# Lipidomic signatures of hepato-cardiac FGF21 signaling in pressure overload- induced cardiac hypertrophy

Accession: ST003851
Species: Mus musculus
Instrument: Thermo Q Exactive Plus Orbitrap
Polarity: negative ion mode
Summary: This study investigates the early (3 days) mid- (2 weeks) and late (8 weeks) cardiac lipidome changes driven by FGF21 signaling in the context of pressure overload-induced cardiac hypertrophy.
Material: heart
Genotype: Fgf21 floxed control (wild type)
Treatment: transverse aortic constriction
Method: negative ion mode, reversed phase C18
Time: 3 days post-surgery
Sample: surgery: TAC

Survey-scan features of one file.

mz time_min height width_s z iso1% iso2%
1326.0713 10.60 9.2e4 6 - - -
751.0419 10.60 6.7e4 12 - - -
615.0296 10.60 6.5e4 18 - - -
724.5304 10.61 8.0e4 13 - - -
914.4413 10.61 8.0e4 17 - - -
334.9978 10.61 7.2e4 15 - - -
770.5634 10.62 9.0e4 14 - - -
661.0321 10.62 7.6e4 133 - - -
523.0233 10.62 6.4e4 11 - - -
174.9550 10.63 1.9e5 241 - - -
381.0202 10.63 8.5e4 32 - - -
842.5333 10.64 2.7e5 19 1 46 -
900.4874 10.64 2.7e5 7 1 58 -
880.4807 10.64 7.9e4 3 - - -
905.4845 10.66 1.3e5 7 - - -
651.0485 10.66 7.7e4 4 - - -
563.0163 10.66 6.8e4 17 - - -
585.5304 10.66 6.4e4 6 - - -
212.9973 10.67 9.3e4 6 - - -
633.5585 10.67 7.9e4 19 - - -
517.0313 10.67 7.7e4 55 - - -
393.0204 10.67 7.2e4 14 - - -
481.3331 10.67 6.9e4 61 - - -
479.0161 10.67 6.5e4 9 - - -
157.8997 10.68 7.7e4 21 - - -
477.0383 10.68 6.7e4 24 - - -
904.4820 10.69 1.8e5 9 - - -
584.5267 10.69 1.6e5 8 - - -
475.0224 10.69 7.5e4 9 - - -
633.0376 10.69 6.5e4 89 - - -
628.5531 10.70 1.7e5 10 1 34 -
913.4459 10.70 1.2e5 10 - - -
1072.4045 10.70 7.7e4 8 1 71 -
991.4632 10.70 7.1e4 7 - - -
1131.7312 10.72 2.0e5 10 - - -
473.2832 10.72 1.3e5 55 - - -
293.1765 10.72 1.1e5 20 - - -
1085.7250 10.72 8.8e4 9 1 70 -
435.0081 10.72 6.4e4 41 - - -
230.9882 10.73 8.5e4 15 - - -
949.4906 10.74 9.1e4 8 - - -
953.4857 10.75 1.8e5 9 1 59 -
1132.7343 10.75 1.4e5 10 - - -
1245.7077 10.76 2.9e5 10 1 81 40
152.9958 10.76 9.3e4 27 - - -
411.0100 10.76 6.8e4 46 - - -
952.4875 10.77 7.1e4 9 - - -
212.9973 10.80 1.1e5 9 - - -
249.9783 10.80 8.6e4 6 - - -
187.9774 10.80 7.7e4 17 - - -
395.0154 10.81 8.6e4 44 - - -
792.6047 10.83 2.8e5 25 - - -
1235.8017 10.85 2.2e5 10 1 78 35
212.9974 10.86 8.6e4 4 - - -
319.0028 10.87 9.1e4 228 - - -
793.6078 10.87 6.6e4 21 - - -
230.9883 10.89 8.9e4 9 - - -
314.8612 10.91 7.5e4 45 - - -
230.9879 10.92 7.1e4 20 - - -
351.0093 10.93 1.3e5 252 - - -
274.9961 10.93 7.0e4 150 - - -
341.8582 10.94 1.8e5 26 - - -
675.5179 10.95 1.6e5 12 - - -
212.9975 10.95 9.4e4 12 - - -
704.5253 10.95 6.8e4 12 - - -
227.9068 10.95 6.8e4 24 - - -
804.5780 10.96 1.6e5 31 1 51 -
789.5669 10.98 6.7e4 16 - - -
287.9041 10.99 2.1e5 23 1 27 -
894.6256 10.99 1.3e5 15 1 60 -
277.8751 10.99 7.8e4 33 - - -
287.0127 10.99 6.9e4 160 - - -
243.9137 10.99 6.7e4 32 - - -
332.8276 11.00 1.8e5 22 - - -
219.8324 11.00 1.3e5 34 - - -
216.8457 11.00 1.0e5 21 - - -
200.8507 11.00 9.2e4 24 - - -
321.0185 11.00 8.5e4 155 - - -
260.8993 11.00 7.8e4 39 - - -
322.7984 11.01 8.1e4 15 - - -
259.9012 11.02 2.6e5 39 - - -
266.9901 11.02 6.6e4 100 - - -
780.5563 11.03 3.0e5 14 1 50 -
456.8336 11.03 7.3e4 18 - - -
256.9066 11.04 1.2e5 39 - - -
402.8816 11.04 7.8e4 20 - - -
340.8604 11.04 6.4e4 24 - - -
349.8175 11.05 9.8e4 16 - - -
303.0077 11.06 7.9e4 40 - - -
334.8246 11.06 7.3e4 24 - - -
358.8486 11.06 7.2e4 20 - - -
152.9958 11.06 7.1e4 5 - - -
401.8815 11.08 2.4e5 16 - - -
906.6255 11.08 2.0e5 24 - - -
359.8465 11.08 1.6e5 22 - - -
301.9561 11.08 1.5e5 45 - - -
229.8614 11.08 1.2e5 20 - - -
762.5464 11.08 7.7e4 14 - - -
183.8552 11.09 6.5e4 37 - - -
925.4923 11.10 1.2e5 13 - - -
736.5208 11.10 9.0e4 10 - - -
202.8565 11.11 2.0e5 39 - - -
818.5725 11.12 3.0e5 12 1 57 -
622.5427 11.12 2.2e5 9 1 36 -
814.5987 11.12 1.5e5 17 1 53 -
876.4872 11.12 8.3e4 10 - - -
343.8537 11.12 7.0e4 29 - - -
926.4936 11.13 7.3e4 14 - - -
340.9412 11.13 7.2e4 37 - - -
243.9531 11.14 1.2e5 41 - - -
180.9725 11.14 8.5e4 41 - - -
459.0281 11.14 6.4e4 29 - - -
212.9103 11.15 3.1e5 49 - - -
152.9958 11.15 9.4e4 13 - - -
187.1061 11.15 8.8e4 189 - - -
289.0120 11.15 7.9e4 88 - - -
603.0479 11.16 6.9e4 53 - - -
171.0064 11.18 6.7e4 67 - - -
802.5788 11.21 1.0e5 15 - - -
277.0110 11.22 6.8e4 4 - - -
1090.4154 11.23 7.6e4 13 - - -
940.4875 11.24 1.8e5 12 - - -
800.4551 11.24 7.5e4 12 - - -
860.5438 11.25 1.4e5 12 1 46 -
849.4588 11.25 1.3e5 11 - - -
931.4566 11.25 7.9e4 13 1 59 -
892.4821 11.26 2.7e5 11 1 59 22
1089.4166 11.26 7.3e4 11 - - -
565.0125 11.26 7.2e4 216 - - -
846.6154 11.27 7.9e4 21 - - -
230.9882 11.27 7.4e4 13 - - -
917.4860 11.28 1.2e5 12 1 64 -
771.5658 11.29 8.4e4 12 - - -
868.4820 11.29 6.9e4 11 - - -
730.5407 11.31 2.0e5 21 1 53 -
245.0044 11.31 1.0e5 77 - - -
779.5815 11.31 1.0e5 11 - - -
173.0809 11.31 6.5e4 8 - - -
627.0466 11.31 6.4e4 15 - - -
845.6121 11.32 2.5e5 16 - - -
867.6330 11.33 8.3e4 22 - - -
401.0425 11.33 7.0e4 115 - - -
778.5788 11.34 1.7e5 12 - - -
736.5722 11.34 1.5e5 11 1 59 -
212.9974 11.34 1.0e5 30 - - -
152.9957 11.34 8.1e4 3 - - -
161.9125 11.34 8.1e4 39 - - -
230.9879 11.34 8.0e4 9 - - -
866.6297 11.36 1.3e5 19 - - -
435.0277 11.36 8.1e4 159 - - -
152.9957 11.40 7.2e4 3 - - -
1047.4064 11.41 7.7e4 7 1 99 -
889.4459 11.42 1.3e5 14 1 47 -
898.4768 11.43 2.1e5 14 - - -
818.5335 11.43 1.3e5 12 1 57 -
549.0381 11.43 6.5e4 49 - - -
220.8868 11.44 1.4e5 3 - - -
319.0392 11.45 6.5e4 79 - - -
255.0062 11.45 6.5e4 149 - - -
754.5579 11.46 6.4e4 10 - - -
152.9957 11.50 7.1e4 2 - - -
561.0374 11.51 1.0e5 93 - - -
917.6076 11.52 2.3e5 14 - - -
951.5604 11.52 1.5e5 15 - - -
871.6172 11.52 1.2e5 15 - - -
793.6008 11.52 9.4e4 11 - - -
421.0124 11.52 8.6e4 65 - - -
952.5596 11.53 2.7e5 16 - - -
744.6020 11.54 1.2e5 11 - - -
497.0248 11.54 9.8e4 71 - - -
301.0121 11.54 8.9e4 120 - - -
728.5524 11.55 7.8e4 15 - - -
918.6106 11.56 1.7e5 12 - - -
953.5609 11.56 1.7e5 14 - - -
187.9773 11.56 1.5e5 51 - - -
152.9956 11.56 6.8e4 5 - - -
491.0342 11.56 6.4e4 106 - - -
743.6121 11.58 1.6e5 11 1 51 -
820.6194 11.58 9.0e4 13 - - -
403.0216 11.58 8.6e4 121 - - -
756.5562 11.59 7.3e4 29 - - -
220.8868 11.60 2.5e5 3 - - -
743.5984 11.60 1.9e5 12 - - -
880.4818 11.60 8.0e4 9 - - -
789.5652 11.61 1.3e5 16 - - -
924.4928 11.61 1.0e5 12 - - -
878.4924 11.61 8.5e4 8 - - -
929.4853 11.61 7.8e4 12 - - -
872.6207 11.61 7.5e4 13 - - -
889.4920 11.61 6.7e4 11 - - -
702.5458 11.64 2.8e5 18 - - -
212.9974 11.64 1.0e5 14 - - -
152.9958 11.64 9.2e4 12 - - -
827.6210 11.64 9.0e4 10 1 62 -
962.6801 11.65 6.8e4 10 - - -
245.0041 11.66 9.0e4 4 - - -
818.6203 11.67 7.0e4 17 - - -
329.0036 11.67 7.0e4 13 - - -
788.5616 11.68 2.2e5 16 - - -
703.5491 11.68 1.2e5 21 - - -
817.6171 11.71 2.3e5 18 - - -
435.0080 11.71 6.6e4 107 - - -
258.9010 11.72 2.9e5 17 - - -
955.5230 11.72 1.7e5 14 1 55 -
207.1384 11.72 6.5e4 88 - - -
802.5780 11.74 1.2e5 17 - - -
245.0042 11.74 7.1e4 4 - - -
198.8636 11.75 1.1e5 19 - - -
314.8611 11.76 8.4e4 18 - - -
301.9560 11.77 7.6e4 16 - - -
201.8582 11.78 2.0e5 17 - - -
215.8454 11.78 1.6e5 17 - - -
332.8274 11.78 1.1e5 16 - - -
287.9040 11.78 1.1e5 12 - - -
920.5708 11.78 1.0e5 11 - - -
230.9883 11.78 9.1e4 32 - - -
874.5805 11.78 8.5e4 13 - - -
954.5243 11.79 1.0e5 13 - - -
180.9725 11.79 1.0e5 65 - - -
199.8503 11.79 9.7e4 12 - - -
331.8295 11.79 6.5e4 16 - - -
206.9720 11.81 1.2e5 72 - - -
337.0300 11.82 1.3e5 155 - - -
343.8535 11.82 1.2e5 24 - - -
205.0087 11.83 9.0e4 225 - - -
245.0042 11.83 8.1e4 6 - - -
359.8463 11.83 8.1e4 13 - - -
819.5756 11.84 1.0e5 23 - - -
358.8484 11.84 6.8e4 13 - - -
909.6446 11.85 7.7e4 12 - - -
298.8658 11.85 6.4e4 22 - - -
818.5720 11.90 1.8e5 24 - - -
212.9974 11.90 1.0e5 13 - - -
313.8632 11.90 6.5e4 19 - - -
589.0320 11.92 6.4e4 61 - - -
180.9908 11.93 7.0e4 154 - - -
437.0235 11.94 1.1e5 151 - - -
1004.5913 11.96 7.8e4 17 1 73 -
625.0499 11.96 7.4e4 87 - - -
245.0042 11.97 8.9e4 16 - - -
385.0312 11.97 6.6e4 139 - - -
207.0044 11.98 7.2e4 205 - - -
525.0560 11.98 6.8e4 58 - - -
875.4744 11.99 2.7e5 13 - - -
947.5890 11.99 1.1e5 26 - - -
397.0113 11.99 6.7e4 124 - - -
595.0403 12.00 6.4e4 74 - - -
826.4713 12.01 2.1e5 10 1 56 -
795.6310 12.01 8.7e4 9 - - -
230.9879 12.01 7.1e4 13 - - -
874.4768 12.02 7.8e4 13 - - -
629.0255 12.02 7.1e4 116 - - -
351.0456 12.02 6.8e4 40 - - -
876.4774 12.04 1.5e5 12 - - -
894.6246 12.04 6.6e4 14 - - -
397.0310 12.05 8.2e4 98 - - -
367.0043 12.05 7.8e4 114 - - -
192.9280 12.06 1.6e5 98 - - -
511.0211 12.06 6.5e4 70 - - -
531.0271 12.06 6.5e4 145 - - -
757.5588 12.07 8.5e4 13 - - -
295.0015 12.09 7.0e4 157 - - -
980.5399 12.10 1.9e5 27 - - -
162.9977 12.10 9.5e4 97 - - -
978.5755 12.10 9.4e4 17 - - -
315.0080 12.10 8.6e4 225 - - -
381.0200 12.10 7.3e4 43 - - -
239.0144 12.10 6.5e4 83 - - -
946.5861 12.11 1.7e5 27 - - -
152.9958 12.11 1.3e5 29 - - -
769.6143 12.11 9.3e4 9 1 63 -
296.9974 12.11 6.8e4 74 - - -
756.5563 12.12 1.7e5 14 - - -
255.0263 12.12 8.0e4 110 - - -
849.5991 12.12 7.2e4 25 - - -
981.5387 12.13 2.9e5 31 - - -
772.5873 12.13 1.6e5 17 1 53 -
353.0247 12.13 9.4e4 223 - - -
507.0285 12.13 6.7e4 199 - - -
977.5764 12.13 6.4e4 15 - - -
340.8602 12.15 1.6e5 38 - - -
220.8868 12.15 1.5e5 4 - - -
900.5965 12.15 1.5e5 25 - - -
415.0217 12.15 1.0e5 208 - - -
982.5400 12.16 2.1e5 30 - - -
822.5808 12.16 1.2e5 24 - - -
361.0112 12.16 7.2e4 34 - - -
943.6223 12.16 6.8e4 13 - - -
433.0486 12.16 6.7e4 122 - - -
230.9879 12.17 9.5e4 15 - - -
764.5612 12.17 7.9e4 16 - - -
477.0184 12.17 7.6e4 103 - - -
273.0171 12.18 1.4e5 233 - - -
501.0365 12.19 8.9e4 167 - - -
983.5410 12.19 8.1e4 29 - - -
164.9958 12.19 7.1e4 167 - - -
369.0361 12.20 9.0e4 176 - - -
245.0042 12.20 8.8e4 9 - - -
363.0096 12.20 7.9e4 163 - - -
447.0279 12.21 1.1e5 215 - - -
355.0204 12.22 1.7e5 172 - - -
212.9971 12.22 9.8e4 4 - - -
214.9932 12.22 9.6e4 169 - - -
305.0033 12.23 7.2e4 150 - - -
413.0061 12.25 1.0e5 42 - - -
230.9882 12.25 8.6e4 13 - - -
185.0022 12.25 7.3e4 152 - - -
678.5300 12.26 2.5e5 10 1 40 -
212.9973 12.26 9.7e4 7 - - -
209.0037 12.27 1.2e5 138 - - -
368.9998 12.27 8.8e4 199 - - -
901.5993 12.27 8.4e4 31 - - -
943.5015 12.28 1.4e5 11 1 53 -
387.0269 12.28 1.2e5 152 - - -
600.5138 12.28 6.5e4 10 - - -
249.0156 12.28 6.4e4 154 - - -
307.0026 12.29 9.0e4 104 - - -
245.0040 12.29 8.6e4 5 - - -
575.0532 12.29 7.3e4 176 - - -
279.0066 12.29 6.5e4 158 - - -
427.0215 12.30 7.6e4 117 - - -
389.0061 12.30 7.4e4 189 - - -
772.5881 12.30 6.4e4 12 - - -
220.8869 12.32 1.4e5 7 - - -
844.5870 12.32 1.1e5 11 - - -
264.9911 12.32 7.4e4 241 - - -
284.9971 12.33 7.5e4 132 - - -
245.0042 12.35 9.2e4 6 - - -
768.5563 12.36 2.9e5 13 1 52 -
967.5011 12.37 6.6e4 14 - - -
219.0045 12.37 6.6e4 101 - - -
216.9924 12.38 7.8e4 92 - - -
215.0131 12.39 7.2e4 156 - - -
413.0261 12.39 6.7e4 42 - - -
182.9864 12.40 7.2e4 146 - - -
845.5906 12.40 6.4e4 13 - - -
842.5929 12.43 7.3e4 38 - - -
301.9561 12.44 1.6e5 40 - - -
243.9136 12.44 9.4e4 33 - - -
221.0038 12.44 6.5e4 207 - - -
882.6251 12.46 3.0e5 16 - - -
244.9171 12.46 6.8e4 44 - - -
212.9974 12.47 1.1e5 8 - - -
245.0044 12.47 8.8e4 23 - - -
178.9768 12.47 8.8e4 42 - - -
329.0038 12.47 6.4e4 24 - - -
883.6284 12.49 1.6e5 17 - - -
152.9958 12.49 8.9e4 14 - - -
332.8275 12.50 2.0e5 39 - - -
212.9975 12.51 9.2e4 15 - - -
230.9883 12.51 8.6e4 10 - - -
171.0064 12.51 6.7e4 85 - - -
358.8485 12.53 9.5e4 34 - - -
152.9957 12.53 8.5e4 7 - - -
909.6444 12.53 7.6e4 23 - - -
359.8463 12.54 1.5e5 39 - - -
729.5650 12.57 2.4e5 15 1 29 -
803.5816 12.57 1.6e5 16 - - -
720.5472 12.58 1.8e5 12 - - -
188.9972 12.59 1.5e5 155 - - -
190.9928 12.59 7.2e4 74 - - -
334.8246 12.60 7.6e4 37 - - -
908.6411 12.63 1.3e5 23 - - -
802.5775 12.65 2.6e5 13 - - -
322.7984 12.67 8.8e4 36 - - -
230.9883 12.68 8.4e4 11 - - -
456.8334 12.72 7.7e4 33 - - -
230.9883 12.75 8.0e4 7 - - -
173.9252 12.77 2.6e5 3 - - -
219.8323 12.77 2.0e5 31 - - -
229.8613 12.77 1.7e5 33 - - -
250.9949 12.77 1.6e5 257 - - -
200.8506 12.77 1.4e5 27 - - -
277.8750 12.77 1.1e5 32 - - -
216.8456 12.77 1.1e5 34 - - -
212.9974 12.77 1.1e5 8 - - -
283.7819 12.77 9.2e4 26 - - -
183.8552 12.77 9.1e4 34 - - -
298.9964 12.77 7.7e4 32 - - -
210.9162 12.77 6.9e4 46 - - -
197.8558 12.77 6.7e4 22 - - -
371.0153 12.79 9.5e4 186 - - -
349.0140 12.80 6.7e4 21 - - -
202.8565 12.81 2.2e5 35 - - -
800.6274 12.82 2.3e5 12 1 52 -
256.9065 12.82 1.4e5 29 - - -
914.6051 12.82 1.3e5 12 1 67 -
152.9958 12.82 9.6e4 14 - - -
324.7955 12.82 7.5e4 31 - - -
259.9012 12.83 3.1e5 33 - - -
653.5487 12.83 2.5e5 12 1 40 -
243.9530 12.83 1.2e5 38 - - -
190.8584 12.83 7.2e4 24 - - -
626.5297 12.83 6.5e4 8 - - -
349.8174 12.85 1.2e5 35 - - -
238.9947 12.87 8.0e4 94 - - -
806.6492 12.88 2.5e5 19 1 25 -
638.5650 12.88 2.5e5 11 - - -
402.8815 12.88 9.4e4 31 - - -
704.5462 12.88 8.2e4 10 - - -
